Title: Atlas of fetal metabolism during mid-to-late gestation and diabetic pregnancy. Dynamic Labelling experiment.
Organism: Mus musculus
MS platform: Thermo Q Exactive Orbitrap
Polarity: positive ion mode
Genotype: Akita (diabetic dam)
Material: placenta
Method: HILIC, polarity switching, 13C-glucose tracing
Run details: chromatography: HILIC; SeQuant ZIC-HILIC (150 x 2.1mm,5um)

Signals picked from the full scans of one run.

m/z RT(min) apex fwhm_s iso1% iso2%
422.837 22.59 6.2e3 20 - -
466.826 22.59 5.3e3 23 - -
572.790 22.59 4.5e3 23 - -
280.935 22.59 3.8e3 20 - -
169.072 22.59 3.2e3 29 - -
183.138 22.59 3.2e3 131 - -
140.971 22.64 6.8e4 26 - -
322.878 22.64 9.2e3 26 - -
388.850 22.64 7.0e3 16 - -
284.919 22.64 6.4e3 60 - -
262.912 22.64 6.3e3 33 - -
550.809 22.64 5.4e3 26 - -
488.808 22.64 5.2e3 20 - -
346.893 22.64 5.2e3 13 - -
85.076 22.64 3.5e3 56 - -
266.896 22.64 3.0e3 13 - -
118.989 22.64 2.8e3 16 - -
112.039 22.64 2.7e3 20 - -
142.005 22.70 1.3e4 72 - -
89.071 22.70 1.0e4 289 - -
306.901 22.70 7.3e3 33 - -
423.960 22.70 4.7e3 23 - -
494.813 22.70 4.4e3 13 - -
450.850 22.70 3.5e3 13 - -
206.024 22.70 3.4e3 29 - -
191.053 22.70 2.7e3 13 - -
378.904 22.75 8.7e3 57 - -
484.893 22.75 6.6e3 33 - -
351.451 22.75 6.3e3 16 - -
478.835 22.75 4.4e3 13 - -
396.847 22.75 3.9e3 13 - -
412.866 22.75 3.8e3 13 - -
584.798 22.80 7.3e3 13 - -
72.045 22.80 7.2e3 194 - -
100.979 22.80 6.9e3 69 - -
484.839 22.80 5.2e3 29 - -
97.040 22.80 5.2e3 331 - -
393.442 22.80 4.6e3 16 - -
312.906 22.80 4.1e3 20 - -
552.808 22.86 8.4e4 19 - -
140.971 22.86 7.3e4 13 - -
102.055 22.86 5.3e4 213 - -
658.772 22.86 4.9e4 19 - -
530.827 22.86 4.1e4 19 - -
592.800 22.86 4.0e4 19 - -
508.845 22.86 3.6e4 16 - -
614.808 22.86 3.5e4 16 - -
592.826 22.86 3.2e4 19 - -
435.854 22.86 2.9e4 23 - -
636.791 22.86 2.9e4 20 - -
393.863 22.86 2.8e4 13 - -
466.840 22.86 1.8e4 23 - -
782.772 22.86 1.4e4 13 - -
804.755 22.86 1.3e4 13 - -
360.877 22.86 1.2e4 13 - -
605.791 22.86 1.2e4 13 - -
487.839 22.86 7.2e3 13 - -
143.984 22.86 6.8e3 46 - -
228.006 22.86 6.0e3 33 - -
76.076 22.86 3.0e3 85 - -
541.818 22.91 2.5e4 23 - -
499.826 22.91 2.3e4 13 - -
128.946 22.91 2.1e4 44 - -
519.836 22.91 1.7e4 23 - -
603.818 22.91 1.2e4 23 - -
742.754 22.91 1.1e4 13 - -
358.891 22.91 1.0e4 78 - -
488.836 22.91 9.8e3 13 - -
354.894 22.91 6.6e3 16 - -
129.091 22.91 6.6e3 83 - -
381.876 22.91 5.1e3 13 - -
822.790 22.91 5.0e3 13 - -
97.076 22.91 4.7e3 246 - -
166.974 22.97 6.9e4 23 - -
144.993 22.97 1.8e4 63 - -
256.058 22.97 1.7e4 33 - -
87.056 22.97 7.1e3 206 - -
124.075 22.97 5.5e3 254 - -
234.184 23.02 8.3e4 10 - -
275.257 23.02 8.0e4 10 - -
353.205 23.02 7.0e4 13 - -
220.132 23.02 6.8e4 10 - -
161.096 23.02 6.4e4 13 - -
199.169 23.02 6.2e4 13 - -
400.242 23.02 6.0e4 20 20 -
279.158 23.02 6.0e4 17 - -
296.925 23.02 5.0e4 16 - -
107.070 23.02 4.6e4 20 - -
336.309 23.02 4.5e4 10 - -
193.133 23.02 4.2e4 24 - -
111.117 23.02 3.9e4 20 - -
318.299 23.02 3.9e4 13 - -
151.096 23.02 3.8e4 13 - -
294.205 23.02 3.6e4 10 - -
286.273 23.02 3.6e4 10 - -
274.943 23.02 3.5e4 20 - -
415.209 23.02 3.5e4 10 - -
283.164 23.02 3.2e4 13 - -
375.187 23.02 3.0e4 13 - -
335.195 23.02 2.8e4 13 - -
327.007 23.02 2.8e4 13 - -
329.004 23.02 2.7e4 13 - -
258.242 23.02 2.7e4 10 - -
198.000 23.02 2.6e4 17 - -
340.319 23.02 2.5e4 10 - -
370.232 23.02 2.3e4 13 - -
249.184 23.02 2.2e4 13 - -
177.127 23.02 2.2e4 23 - -
227.200 23.02 2.0e4 10 - -
177.054 23.02 1.9e4 17 - -
127.112 23.02 1.7e4 30 - -
121.966 23.02 1.6e4 20 - -
335.156 23.02 1.6e4 16 - -
139.111 23.02 1.5e4 23 - -
191.164 23.02 1.3e4 17 - -
179.990 23.02 1.3e4 16 - -
121.101 23.02 1.2e4 27 - -
336.179 23.02 1.2e4 20 - -
291.169 23.02 1.2e4 13 - -
195.174 23.02 1.1e4 17 - -
171.137 23.02 1.1e4 20 - -
164.929 23.02 1.0e4 24 - -
178.956 23.02 9.9e3 27 - -
191.179 23.02 9.6e3 13 - -
212.126 23.02 9.5e3 13 - -
143.106 23.02 9.4e3 485 - -
123.964 23.02 9.4e3 17 - -
158.117 23.02 9.4e3 89 - -
137.132 23.02 9.1e3 178 - -
215.163 23.02 9.0e3 418 - -
153.127 23.02 8.6e3 27 - -
127.969 23.02 8.2e3 24 - -
186.911 23.02 7.9e3 37 - -
185.153 23.02 7.7e3 13 - -
235.169 23.02 7.3e3 269 - -
163.038 23.02 7.1e3 27 - -
226.904 23.02 6.5e3 77 - -
83.086 23.02 6.5e3 37 - -
156.101 23.02 6.2e3 404 - -
158.153 23.08 8.0e4 17 - -
144.982 23.08 7.6e4 24 - -
250.177 23.08 7.6e4 13 - -
238.179 23.08 6.2e4 17 - -
163.075 23.08 5.9e4 13 - -
173.117 23.08 5.6e4 20 - -
117.070 23.08 5.4e4 13 - -
95.086 23.08 5.2e4 13 - -
211.169 23.08 4.8e4 13 - -
194.114 23.08 4.3e4 17 - -
128.948 23.08 4.3e4 40 - -
193.158 23.08 4.2e4 13 - -
170.117 23.08 4.2e4 13 - -
280.262 23.08 3.7e4 10 - -
153.090 23.08 3.6e4 13 - -
146.980 23.08 3.4e4 20 - -
135.080 23.08 3.3e4 17 - -
272.257 23.08 3.2e4 13 - -
336.324 23.08 3.0e4 10 - -
214.179 23.08 2.9e4 13 - -
175.148 23.08 2.9e4 13 - -
219.098 23.08 2.8e4 13 - -
254.247 23.08 2.8e4 10 - -
142.122 23.08 2.7e4 17 - -
335.124 23.08 2.7e4 10 - -
212.164 23.08 2.5e4 13 - -
119.085 23.08 2.4e4 17 - -
125.096 23.08 2.4e4 17 - -
137.096 23.08 2.4e4 17 - -
197.153 23.08 2.4e4 13 - -
107.086 23.08 2.3e4 13 - -
200.164 23.08 2.2e4 13 - -
156.138 23.08 2.1e4 17 - -
198.185 23.08 2.0e4 13 - -
123.117 23.08 2.0e4 17 - -
166.086 23.08 1.9e4 10 - -
188.128 23.08 1.8e4 10 - -
111.081 23.08 1.8e4 24 - -
226.179 23.08 1.6e4 14 - -
151.111 23.08 1.4e4 246 - -
133.101 23.08 1.3e4 13 - -
209.153 23.08 1.3e4 13 - -
135.116 23.08 1.3e4 17 - -
183.101 23.08 1.3e4 17 - -
152.106 23.08 1.3e4 10 - -
195.137 23.08 1.3e4 17 - -
255.231 23.08 1.2e4 30 - -
261.159 23.08 1.2e4 13 - -
223.168 23.08 1.1e4 10 - -
225.184 23.08 1.1e4 24 - -
243.148 23.08 1.0e4 13 - -
81.070 23.08 1.0e4 30 - -
186.148 23.08 9.0e3 17 - -
105.034 23.08 8.8e3 13 - -
169.122 23.08 8.7e3 43 - -
151.086 23.08 8.4e3 27 - -
103.956 23.08 7.5e3 17 - -
184.169 23.08 7.3e3 34 - -
171.101 23.08 7.2e3 40 - -
93.070 23.08 6.6e3 43 - -
126.055 23.08 6.4e3 63 - -
